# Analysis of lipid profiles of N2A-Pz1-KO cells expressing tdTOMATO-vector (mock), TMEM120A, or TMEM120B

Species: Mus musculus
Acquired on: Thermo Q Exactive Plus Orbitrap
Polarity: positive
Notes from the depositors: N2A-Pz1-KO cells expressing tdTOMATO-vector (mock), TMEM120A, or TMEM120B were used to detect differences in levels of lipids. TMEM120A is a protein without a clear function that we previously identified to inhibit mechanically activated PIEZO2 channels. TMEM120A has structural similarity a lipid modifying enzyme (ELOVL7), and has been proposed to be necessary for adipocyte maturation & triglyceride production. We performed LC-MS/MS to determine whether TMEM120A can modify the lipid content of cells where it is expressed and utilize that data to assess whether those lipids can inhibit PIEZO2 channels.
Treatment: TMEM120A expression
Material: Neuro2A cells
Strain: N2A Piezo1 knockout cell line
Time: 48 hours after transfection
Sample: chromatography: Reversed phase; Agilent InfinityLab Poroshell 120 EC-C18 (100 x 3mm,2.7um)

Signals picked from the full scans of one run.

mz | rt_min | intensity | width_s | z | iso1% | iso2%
480.406 | 11.66 | 1.0e5 | 8 | - | - | -
337.329 | 11.66 | 9.8e4 | 12 | - | - | -
799.281 | 11.66 | 9.7e4 | 17 | - | - | -
427.358 | 11.66 | 9.5e4 | 7 | - | - | -
378.321 | 11.66 | 8.8e4 | 11 | - | - | -
478.446 | 11.66 | 8.7e4 | 11 | - | - | -
640.535 | 11.67 | 2.4e5 | 11 | 1 | 40 | -
355.299 | 11.67 | 2.1e5 | 13 | 1 | 26 | -
520.493 | 11.67 | 1.8e5 | 11 | 1 | 38 | -
458.467 | 11.67 | 1.3e5 | 14 | - | - | -
358.307 | 11.67 | 1.0e5 | 11 | - | - | -
534.488 | 11.67 | 9.7e4 | 14 | - | - | -
863.401 | 11.67 | 9.5e4 | 9 | - | - | -
346.295 | 11.67 | 8.9e4 | 26 | - | - | -
466.355 | 11.68 | 2.4e5 | 9 | - | - | -
492.461 | 11.68 | 1.2e5 | 10 | 1 | 33 | -
511.358 | 11.68 | 1.0e5 | 9 | - | - | -
336.326 | 11.69 | 3.8e5 | 13 | - | - | -
777.299 | 11.69 | 2.4e5 | 19 | - | - | -
450.415 | 11.69 | 1.9e5 | 12 | 1 | 32 | -
494.360 | 11.69 | 1.2e5 | 11 | - | - | -
485.361 | 11.70 | 1.6e5 | 13 | - | - | -
300.289 | 11.70 | 1.6e5 | 11 | - | - | -
752.543 | 11.71 | 5.4e5 | 15 | 1 | 44 | 13
355.260 | 11.71 | 5.0e5 | 10 | 1 | 30 | -
774.525 | 11.72 | 2.1e5 | 12 | 1 | 39 | -
507.481 | 11.72 | 1.5e5 | 10 | - | - | -
720.516 | 11.72 | 4.3e5 | 12 | 1 | 48 | -
457.328 | 11.72 | 1.5e5 | 14 | - | - | -
450.357 | 11.72 | 1.3e5 | 15 | - | - | -
429.405 | 11.73 | 1.2e5 | 12 | - | - | -
532.474 | 11.73 | 9.2e4 | 12 | - | - | -
354.311 | 11.74 | 1.0e5 | 12 | 1 | 28 | -
632.389 | 11.75 | 2.0e5 | 14 | - | - | -
414.430 | 11.75 | 1.4e5 | 15 | - | - | -
611.411 | 11.76 | 3.1e5 | 15 | 1 | 20 | -
351.308 | 11.76 | 3.1e5 | 12 | - | - | -
422.326 | 11.76 | 1.5e5 | 11 | - | - | -
464.373 | 11.77 | 7.1e5 | 11 | 1 | 32 | 5
379.318 | 11.77 | 8.9e4 | 12 | - | - | -
596.509 | 11.78 | 2.4e5 | 10 | 1 | 37 | -
358.331 | 11.78 | 2.7e5 | 26 | - | - | -
383.363 | 11.78 | 2.2e5 | 11 | 1 | 22 | -
749.542 | 11.78 | 1.2e5 | 12 | - | - | -
327.336 | 11.78 | 8.8e4 | 13 | - | - | -
423.308 | 11.79 | 2.1e5 | 13 | 1 | 23 | -
783.574 | 11.79 | 8.5e4 | 7 | 1 | 42 | -
758.493 | 11.81 | 8.3e5 | 13 | 1 | 39 | -
418.352 | 11.81 | 2.3e5 | 13 | - | - | -
383.315 | 11.82 | 2.2e5 | 13 | - | - | -
460.426 | 11.82 | 1.4e5 | 13 | - | - | -
553.407 | 11.82 | 8.7e4 | 12 | - | - | -
366.305 | 11.83 | 2.1e5 | 11 | - | - | -
548.452 | 11.83 | 1.8e5 | 14 | 1 | 42 | -
435.308 | 11.84 | 3.0e5 | 11 | 1 | 27 | -
430.389 | 11.85 | 1.6e5 | 12 | - | - | -
618.412 | 11.85 | 1.2e5 | 10 | - | - | -
467.370 | 11.85 | 9.9e4 | 12 | - | - | -
320.292 | 11.85 | 7.8e5 | 10 | 1 | 20 | -
468.441 | 11.85 | 6.7e5 | 13 | 1 | 31 | -
430.352 | 11.85 | 5.0e5 | 12 | 1 | 27 | -
444.404 | 11.85 | 4.2e5 | 13 | 1 | 28 | -
343.368 | 11.85 | 2.5e5 | 10 | 1 | 25 | -
399.430 | 11.85 | 1.3e5 | 18 | - | - | -
428.373 | 11.86 | 9.0e4 | 14 | - | - | -
388.378 | 11.87 | 2.0e5 | 12 | 1 | 29 | -
323.258 | 11.88 | 2.3e5 | 11 | 1 | 33 | -
700.885 | 11.90 | 6.5e5 | 7 | 2 | 70 | -
691.398 | 11.90 | 9.5e4 | 10 | 2 | 82 | -
669.898 | 11.91 | 2.6e5 | 11 | 2 | 77 | -
680.407 | 11.91 | 5.0e5 | 8 | 1 | 7 | -
711.875 | 11.91 | 3.4e5 | 7 | 2 | 69 | -
689.894 | 11.92 | 7.7e5 | 11 | 2 | 68 | -
552.483 | 11.92 | 2.1e5 | 12 | - | - | -
429.460 | 11.92 | 1.2e5 | 11 | - | - | -
442.473 | 11.93 | 3.0e5 | 12 | - | - | -
581.437 | 11.93 | 2.9e5 | 13 | - | - | -
351.325 | 11.94 | 2.0e5 | 11 | - | - | -
602.415 | 11.94 | 1.8e5 | 11 | 1 | 33 | -
353.242 | 11.94 | 8.7e4 | 12 | - | - | -
784.509 | 11.95 | 3.4e5 | 11 | 1 | 51 | -
428.457 | 11.96 | 4.0e5 | 12 | - | - | -
443.476 | 11.96 | 8.9e4 | 11 | - | - | -
580.433 | 11.97 | 8.6e5 | 12 | - | - | -
610.443 | 11.97 | 1.4e5 | 12 | 1 | 36 | -
680.909 | 11.97 | 1.4e5 | 10 | - | - | -
477.393 | 11.98 | 1.2e5 | 12 | - | - | -
508.457 | 11.98 | 2.4e5 | 10 | - | - | -
599.345 | 11.98 | 1.9e5 | 11 | - | - | -
574.467 | 11.98 | 1.5e5 | 15 | - | - | -
1195.220 | 11.98 | 1.3e5 | 11 | 1 | 32 | -
399.325 | 11.98 | 9.4e4 | 13 | - | - | -
588.354 | 11.99 | 7.3e5 | 12 | 2 | 63 | -
862.624 | 11.99 | 7.3e5 | 10 | 1 | 52 | 14
365.245 | 11.99 | 2.5e5 | 11 | - | - | -
462.415 | 11.99 | 1.3e5 | 20 | - | - | -
629.434 | 11.99 | 9.5e4 | 14 | - | - | -
434.383 | 12.00 | 6.2e5 | 12 | 1 | 28 | -
861.385 | 12.00 | 6.1e5 | 24 | - | - | -
854.538 | 12.00 | 4.9e5 | 35 | 1 | 48 | -
650.475 | 12.00 | 4.3e5 | 12 | - | - | -
1175.701 | 12.00 | 3.0e5 | 10 | 1 | 72 | 35
369.336 | 12.00 | 1.7e5 | 40 | 1 | 32 | -
579.349 | 12.00 | 1.1e5 | 8 | 2 | 67 | -
439.339 | 12.01 | 4.3e5 | 12 | 1 | 28 | -
700.571 | 12.01 | 1.3e5 | 10 | 1 | 45 | -
387.362 | 12.01 | 1.2e5 | 20 | - | - | -
327.289 | 12.01 | 1.1e5 | 16 | - | - | -
376.378 | 12.02 | 2.4e5 | 10 | 1 | 28 | -
792.574 | 12.02 | 1.8e5 | 19 | - | - | -
405.368 | 12.02 | 1.4e5 | 11 | - | - | -
348.325 | 12.03 | 7.0e5 | 10 | - | - | -
712.650 | 12.03 | 4.5e5 | 8 | 1 | 24 | -
628.431 | 12.03 | 2.2e5 | 16 | - | - | -
538.386 | 12.03 | 1.8e5 | 11 | - | - | -
651.478 | 12.03 | 1.6e5 | 12 | 1 | 32 | -
388.321 | 12.03 | 1.4e5 | 9 | 1 | 30 | -
376.320 | 12.03 | 1.4e5 | 12 | 1 | 29 | -
406.369 | 12.03 | 1.2e5 | 10 | - | - | -
503.370 | 12.03 | 1.0e5 | 10 | - | - | -
525.535 | 12.04 | 2.0e5 | 7 | 1 | 33 | -
658.503 | 12.04 | 1.1e5 | 9 | 1 | 40 | -
331.299 | 12.04 | 8.7e4 | 13 | - | - | -
327.325 | 12.04 | 2.4e5 | 11 | 1 | 23 | -
411.325 | 12.04 | 1.9e5 | 11 | - | - | -
479.315 | 12.04 | 1.0e5 | 11 | 1 | 41 | -
793.577 | 12.04 | 9.3e4 | 17 | - | - | -
366.248 | 12.04 | 8.9e4 | 10 | - | - | -
388.359 | 12.05 | 3.6e5 | 18 | 1 | 27 | -
313.329 | 12.05 | 2.4e5 | 25 | - | - | -
349.329 | 12.05 | 1.9e5 | 10 | - | - | -
343.263 | 12.05 | 1.7e5 | 10 | 1 | 30 | -
353.281 | 12.05 | 1.2e5 | 10 | - | - | -
599.847 | 12.05 | 1.1e5 | 13 | - | - | -
449.321 | 12.05 | 1.1e5 | 10 | - | - | -
354.284 | 12.05 | 9.2e4 | 22 | - | - | -
875.400 | 12.06 | 3.3e5 | 24 | - | - | -
383.292 | 12.06 | 2.9e5 | 11 | 1 | 41 | -
381.336 | 12.06 | 1.4e5 | 12 | - | - | -
847.369 | 12.06 | 9.6e4 | 40 | - | - | -
862.388 | 12.07 | 2.4e5 | 25 | - | - | -
721.501 | 12.07 | 1.8e5 | 13 | 1 | 37 | -
326.341 | 12.07 | 1.7e5 | 12 | 1 | 24 | -
411.383 | 12.07 | 9.1e4 | 15 | - | - | -
738.563 | 12.08 | 1.8e5 | 17 | - | - | -
750.564 | 12.08 | 1.6e5 | 14 | 1 | 52 | -
588.425 | 12.08 | 9.9e4 | 9 | - | - | -
876.404 | 12.09 | 1.3e5 | 26 | - | - | -
720.480 | 12.09 | 1.1e5 | 9 | - | - | -
384.333 | 12.09 | 9.9e4 | 14 | - | - | -
461.398 | 12.10 | 4.7e5 | 15 | 1 | 36 | -
673.527 | 12.10 | 1.9e5 | 13 | - | - | -
691.911 | 12.10 | 1.8e5 | 11 | 2 | 85 | -
552.196 | 12.10 | 1.1e5 | 10 | - | - | -
706.537 | 12.10 | 1.0e5 | 20 | 1 | 42 | -
580.529 | 12.10 | 4.3e5 | 8 | 1 | 41 | -
594.545 | 12.10 | 1.9e5 | 9 | 1 | 55 | -
342.248 | 12.10 | 1.3e5 | 12 | - | - | -
370.367 | 12.10 | 9.7e4 | 23 | - | - | -
364.320 | 12.11 | 1.3e5 | 11 | - | - | -
777.583 | 12.12 | 3.1e5 | 15 | - | - | -
443.388 | 12.12 | 1.1e5 | 12 | - | - | -
590.433 | 12.12 | 9.1e4 | 9 | - | - | -
495.569 | 12.13 | 1.1e5 | 13 | - | - | -
766.549 | 12.13 | 8.9e4 | 17 | - | - | -
704.652 | 12.14 | 4.4e5 | 5 | 1 | 49 | 12
383.330 | 12.14 | 2.8e5 | 16 | - | - | -
487.483 | 12.14 | 2.0e5 | 8 | - | - | -
565.405 | 12.14 | 1.8e5 | 19 | - | - | -
597.412 | 12.14 | 8.9e4 | 7 | - | - | -
425.446 | 12.15 | 6.8e5 | 9 | 1 | 29 | -
311.258 | 12.15 | 2.0e5 | 13 | - | - | -
814.542 | 12.15 | 1.2e5 | 13 | 1 | 46 | -
874.543 | 12.15 | 1.1e5 | 10 | - | - | -
902.560 | 12.15 | 1.0e5 | 21 | - | - | -
501.498 | 12.15 | 8.7e4 | 6 | - | - | -
566.441 | 12.15 | 8.6e4 | 15 | - | - | -
494.565 | 12.16 | 3.2e5 | 12 | - | - | -
411.430 | 12.16 | 2.2e5 | 9 | 1 | 37 | -
439.462 | 12.16 | 1.5e5 | 7 | 1 | 33 | -
393.333 | 12.17 | 2.7e5 | 12 | 1 | 26 | -
398.373 | 12.17 | 2.4e5 | 12 | 1 | 34 | -
592.456 | 12.17 | 1.6e5 | 12 | 1 | 37 | -
397.415 | 12.17 | 1.3e5 | 13 | - | - | -
341.244 | 12.17 | 5.3e5 | 12 | - | - | -
388.378 | 12.17 | 3.4e5 | 13 | 1 | 24 | -
819.338 | 12.17 | 2.7e5 | 40 | - | - | -
371.351 | 12.17 | 1.8e5 | 13 | - | - | -
445.436 | 12.17 | 1.5e5 | 10 | 1 | 38 | -
636.459 | 12.17 | 1.2e5 | 16 | - | - | -
546.407 | 12.17 | 1.1e5 | 10 | - | - | -
750.527 | 12.17 | 1.0e5 | 13 | 1 | 55 | -
780.574 | 12.17 | 9.8e4 | 18 | - | - | -
796.262 | 12.18 | 5.6e5 | 15 | - | - | -
382.367 | 12.18 | 2.7e5 | 11 | - | - | -
876.289 | 12.18 | 2.1e5 | 22 | 1 | 37 | -
685.910 | 12.18 | 1.1e5 | 6 | 2 | 73 | -
560.422 | 12.18 | 9.7e4 | 10 | - | - | -
776.579 | 12.19 | 6.3e5 | 16 | - | - | -
564.402 | 12.19 | 5.4e5 | 14 | - | - | -
769.498 | 12.19 | 3.2e5 | 16 | 1 | 47 | -
541.530 | 12.19 | 2.4e5 | 12 | 1 | 41 | -
401.381 | 12.19 | 2.4e5 | 12 | - | - | -
365.135 | 12.19 | 2.1e5 | 16 | - | - | -
515.406 | 12.19 | 2.1e5 | 12 | 1 | 34 | -
376.297 | 12.19 | 1.9e5 | 12 | - | - | -
405.299 | 12.19 | 1.9e5 | 21 | - | - | -
538.482 | 12.19 | 1.7e5 | 12 | - | - | -
470.383 | 12.19 | 1.6e5 | 11 | - | - | -
411.245 | 12.19 | 1.1e5 | 13 | - | - | -
760.546 | 12.19 | 1.0e5 | 12 | - | - | -
586.384 | 12.19 | 1.0e5 | 12 | - | - | -
778.584 | 12.19 | 8.5e4 | 11 | - | - | -
476.328 | 12.19 | 8.5e4 | 11 | - | - | -
394.317 | 12.19 | 8.4e4 | 9 | - | - | -
369.383 | 12.20 | 6.0e5 | 11 | 1 | 24 | -
317.245 | 12.20 | 3.4e5 | 8 | 1 | 26 | -
748.521 | 12.20 | 1.7e5 | 15 | - | - | -
774.563 | 12.20 | 1.5e5 | 16 | 1 | 48 | -
334.307 | 12.20 | 1.5e5 | 17 | - | - | -
818.590 | 12.20 | 1.4e5 | 21 | 1 | 49 | -
395.351 | 12.20 | 1.2e5 | 13 | - | - | -
385.331 | 12.20 | 1.1e5 | 15 | - | - | -
898.271 | 12.20 | 9.8e4 | 19 | - | - | -
661.527 | 12.20 | 9.3e4 | 12 | - | - | -
377.340 | 12.20 | 9.1e4 | 14 | - | - | -
806.590 | 12.20 | 8.8e4 | 9 | - | - | -
315.308 | 12.20 | 8.8e4 | 10 | - | - | -
650.004 | 12.20 | 8.6e4 | 79 | - | - | -
422.360 | 12.21 | 4.5e5 | 9 | 1 | 33 | -
697.657 | 12.21 | 3.9e5 | 8 | 1 | 50 | -
404.373 | 12.21 | 3.5e5 | 12 | - | - | -
810.511 | 12.21 | 2.3e5 | 25 | 1 | 59 | -
797.265 | 12.21 | 2.0e5 | 12 | - | - | -
386.362 | 12.21 | 1.2e5 | 13 | - | - | -
385.346 | 12.21 | 1.1e5 | 16 | - | - | -
788.543 | 12.21 | 1.0e5 | 14 | - | - | -
730.509 | 12.21 | 9.6e4 | 12 | - | - | -
858.278 | 12.21 | 9.2e4 | 20 | - | - | -
744.514 | 12.22 | 4.5e5 | 10 | 1 | 45 | -
393.314 | 12.22 | 3.4e5 | 8 | - | - | -
752.506 | 12.22 | 3.3e5 | 25 | 1 | 49 | -
375.156 | 12.22 | 2.8e5 | 15 | 1 | 27 | -
387.346 | 12.22 | 2.6e5 | 11 | - | - | -
396.394 | 12.22 | 1.7e5 | 10 | - | - | -
933.530 | 12.22 | 1.3e5 | 16 | - | - | -
876.520 | 12.22 | 9.4e4 | 12 | 1 | 63 | -
355.368 | 12.22 | 8.8e4 | 13 | - | - | -
314.305 | 12.23 | 3.5e5 | 12 | - | - | -
352.320 | 12.23 | 1.6e5 | 12 | - | - | -
343.320 | 12.23 | 1.4e5 | 18 | - | - | -
747.516 | 12.23 | 3.5e5 | 15 | - | - | -
928.575 | 12.23 | 3.2e5 | 21 | 1 | 51 | 16
321.315 | 12.23 | 2.5e5 | 13 | 1 | 28 | -
729.506 | 12.23 | 1.8e5 | 13 | - | - | -
337.104 | 12.23 | 1.8e5 | 15 | - | - | -
659.608 | 12.23 | 1.7e5 | 10 | - | - | -
812.542 | 12.23 | 1.6e5 | 13 | 1 | 52 | -
798.561 | 12.23 | 1.3e5 | 16 | - | - | -
329.242 | 12.24 | 7.5e5 | 12 | 1 | 20 | -
677.494 | 12.24 | 2.7e5 | 15 | 1 | 21 | -
409.328 | 12.24 | 2.6e5 | 13 | - | - | -
367.356 | 12.24 | 1.4e5 | 16 | - | - | -
393.370 | 12.24 | 1.0e5 | 12 | - | - | -
405.376 | 12.24 | 9.2e4 | 12 | - | - | -
841.561 | 12.24 | 9.0e4 | 22 | - | - | -
826.543 | 12.25 | 3.3e5 | 15 | - | - | -
474.378 | 12.25 | 1.5e5 | 10 | 1 | 34 | -
868.553 | 12.25 | 9.7e4 | 17 | - | - | -
384.383 | 12.25 | 9.2e4 | 15 | - | - | -
802.652 | 12.25 | 9.0e4 | 8 | - | - | -
776.543 | 12.25 | 8.5e4 | 15 | - | - | -
466.321 | 12.26 | 5.0e5 | 10 | 1 | 17 | -
504.441 | 12.26 | 3.2e5 | 17 | 1 | 35 | -
340.356 | 12.26 | 1.2e5 | 10 | - | - | -
437.287 | 12.26 | 1.2e5 | 12 | - | - | -
545.460 | 12.26 | 9.6e4 | 16 | - | - | -
712.512 | 12.26 | 8.7e4 | 14 | - | - | -
676.490 | 12.27 | 6.3e5 | 17 | - | - | -
383.315 | 12.27 | 1.9e5 | 12 | 1 | 31 | -
548.464 | 12.27 | 1.9e5 | 7 | 1 | 42 | -
720.233 | 12.27 | 1.4e5 | 11 | - | - | -
770.529 | 12.27 | 1.4e5 | 10 | 1 | 54 | -
698.472 | 12.27 | 1.4e5 | 11 | - | - | -
536.443 | 12.27 | 1.0e5 | 12 | - | - | -
509.396 | 12.27 | 1.0e5 | 10 | - | - | -
748.548 | 12.28 | 6.3e5 | 12 | - | - | -
390.321 | 12.28 | 1.2e5 | 15 | - | - | -
532.472 | 12.28 | 8.8e4 | 15 | - | - | -
838.558 | 12.29 | 7.2e5 | 13 | - | - | -
365.302 | 12.29 | 6.8e5 | 12 | 1 | 24 | -
576.483 | 12.29 | 2.0e5 | 12 | - | - | -
758.285 | 12.29 | 2.0e5 | 48 | - | - | -
840.558 | 12.29 | 1.8e5 | 26 | - | - | -
368.264 | 12.29 | 1.6e5 | 10 | - | - | -
372.347 | 12.29 | 9.4e4 | 21 | - | - | -
934.639 | 12.29 | 6.9e5 | 10 | 1 | 66 | 22
778.522 | 12.29 | 2.3e5 | 23 | 1 | 51 | -
939.594 | 12.29 | 1.3e5 | 9 | 1 | 65 | -
844.517 | 12.29 | 1.3e5 | 13 | - | - | -
560.452 | 12.29 | 1.2e5 | 12 | - | - | -
793.323 | 12.29 | 1.2e5 | 8 | - | - | -
766.522 | 12.29 | 1.0e5 | 25 | 1 | 48 | -
516.404 | 12.29 | 1.0e5 | 10 | - | - | -
530.441 | 12.30 | 6.5e5 | 15 | - | - | -
494.456 | 12.30 | 3.5e5 | 11 | 1 | 32 | -
462.369 | 12.30 | 3.1e5 | 11 | - | - | -
749.551 | 12.30 | 2.7e5 | 12 | - | - | -
544.457 | 12.30 | 2.6e5 | 14 | - | - | -
345.278 | 12.30 | 1.8e5 | 12 | 1 | 29 | -
827.546 | 12.30 | 1.6e5 | 15 | - | - | -
355.320 | 12.30 | 1.0e5 | 13 | - | - | -
467.373 | 12.30 | 8.5e4 | 12 | - | - | -
368.352 | 12.31 | 2.1e5 | 9 | - | - | -
831.498 | 12.31 | 1.8e5 | 16 | - | - | -
420.404 | 12.31 | 1.3e5 | 12 | - | - | -
367.260 | 12.32 | 4.0e5 | 9 | - | - | -
721.501 | 12.32 | 1.4e5 | 13 | - | - | -
800.579 | 12.32 | 9.6e4 | 20 | - | - | -
390.336 | 12.32 | 9.5e4 | 12 | - | - | -
874.273 | 12.33 | 5.7e5 | 27 | 1 | 32 | -
549.487 | 12.33 | 5.2e5 | 13 | 1 | 40 | 10
839.561 | 12.33 | 3.6e5 | 15 | - | - | -
843.514 | 12.33 | 2.6e5 | 15 | - | - | -
896.255 | 12.33 | 1.8e5 | 15 | - | - | -
905.554 | 12.33 | 1.6e5 | 17 | - | - | -
385.273 | 12.33 | 9.8e4 | 16 | - | - | -
738.527 | 12.34 | 6.0e5 | 12 | - | - | -
430.389 | 12.34 | 2.9e5 | 14 | - | - | -
756.478 | 12.34 | 2.3e5 | 13 | 1 | 43 | -
531.444 | 12.34 | 2.3e5 | 15 | - | - | -
516.425 | 12.34 | 2.0e5 | 14 | 1 | 35 | -
435.344 | 12.34 | 1.5e5 | 11 | - | - | -
413.362 | 12.34 | 1.2e5 | 16 | - | - | -
567.457 | 12.34 | 8.8e4 | 17 | - | - | -
820.341 | 12.35 | 1.2e5 | 8 | - | - | -
443.304 | 12.35 | 1.0e5 | 22 | - | - | -
900.559 | 12.36 | 2.2e5 | 18 | - | - | -
613.587 | 12.36 | 8.8e4 | 13 | - | - | -
919.331 | 12.36 | 8.8e4 | 34 | - | - | -
858.517 | 12.36 | 2.7e5 | 13 | - | - | -
743.482 | 12.36 | 2.0e5 | 12 | 1 | 45 | -
821.531 | 12.36 | 1.6e5 | 17 | - | - | -
480.441 | 12.36 | 1.3e5 | 11 | - | - | -
431.392 | 12.36 | 9.1e4 | 13 | - | - | -
510.487 | 12.36 | 8.5e4 | 12 | - | - | -
566.454 | 12.37 | 2.6e5 | 15 | - | - | -
379.318 | 12.37 | 2.4e5 | 10 | 1 | 25 | -
795.514 | 12.37 | 1.6e5 | 14 | 1 | 49 | -
879.496 | 12.37 | 1.3e5 | 11 | - | - | -
350.341 | 12.38 | 1.3e5 | 12 | - | - | -
901.562 | 12.38 | 1.2e5 | 17 | - | - | -
957.530 | 12.38 | 9.3e4 | 23 | - | - | -
337.273 | 12.38 | 8.5e4 | 16 | - | - | -
857.514 | 12.39 | 5.8e5 | 14 | - | - | -
355.258 | 12.39 | 1.7e5 | 8 | - | - | -
953.578 | 12.39 | 1.6e5 | 22 | - | - | -
903.496 | 12.39 | 9.2e4 | 7 | 1 | 58 | -
881.514 | 12.40 | 4.6e5 | 10 | 1 | 51 | 13
339.325 | 12.40 | 4.5e5 | 11 | 1 | 21 | -
715.402 | 12.40 | 9.3e4 | 7 | - | - | -
599.503 | 12.41 | 5.3e5 | 12 | 1 | 51 | 12
859.533 | 12.41 | 4.3e5 | 12 | 1 | 55 | 17
904.551 | 12.41 | 3.2e5 | 18 | - | - | -
703.909 | 12.41 | 2.2e5 | 10 | 2 | 72 | -
773.533 | 12.41 | 1.4e5 | 17 | 1 | 47 | -
417.335 | 12.41 | 1.2e5 | 18 | - | - | -
642.435 | 12.41 | 1.1e5 | 13 | - | - | -
683.913 | 12.41 | 9.7e4 | 10 | - | - | -
835.532 | 12.42 | 6.0e5 | 21 | - | - | -
330.327 | 12.42 | 2.9e5 | 11 | - | - | -
694.423 | 12.42 | 1.8e5 | 7 | - | - | -
853.562 | 12.42 | 7.3e5 | 16 | 1 | 26 | -
802.519 | 12.42 | 5.1e5 | 21 | 1 | 63 | 17
766.548 | 12.42 | 2.1e5 | 3 | - | - | -
388.353 | 12.42 | 1.4e5 | 9 | - | - | -
410.317 | 12.42 | 1.3e5 | 10 | - | - | -
359.351 | 12.42 | 1.3e5 | 12 | - | - | -
723.516 | 12.42 | 1.3e5 | 13 | - | - | -
714.900 | 12.42 | 1.2e5 | 5 | - | - | -
755.521 | 12.42 | 9.8e4 | 16 | - | - | -
411.326 | 12.42 | 9.3e4 | 10 | - | - | -
343.260 | 12.43 | 1.3e5 | 18 | - | - | -
428.352 | 12.43 | 8.8e4 | 12 | - | - | -
830.575 | 12.44 | 2.1e5 | 11 | 1 | 46 | -
847.602 | 12.45 | 4.1e5 | 12 | 1 | 43 | 15
373.378 | 12.45 | 2.0e5 | 9 | - | - | -
602.498 | 12.45 | 1.4e5 | 16 | - | - | -
693.921 | 12.46 | 4.2e5 | 10 | - | - | -
762.563 | 12.46 | 1.5e5 | 10 | - | - | -
782.493 | 12.46 | 1.5e5 | 16 | - | - | -
450.357 | 12.47 | 2.0e5 | 24 | - | - | -
961.378 | 12.47 | 1.6e5 | 30 | - | - | -
577.509 | 12.47 | 9.1e4 | 16 | - | - | -
523.471 | 12.48 | 4.4e5 | 13 | 1 | 33 | -
478.367 | 12.48 | 4.3e5 | 12 | 1 | 48 | -
313.273 | 12.48 | 4.1e5 | 17 | - | - | -
952.574 | 12.48 | 2.9e5 | 22 | - | - | -
717.553 | 12.48 | 1.9e5 | 13 | 1 | 46 | -
610.576 | 12.48 | 1.5e5 | 11 | - | - | -
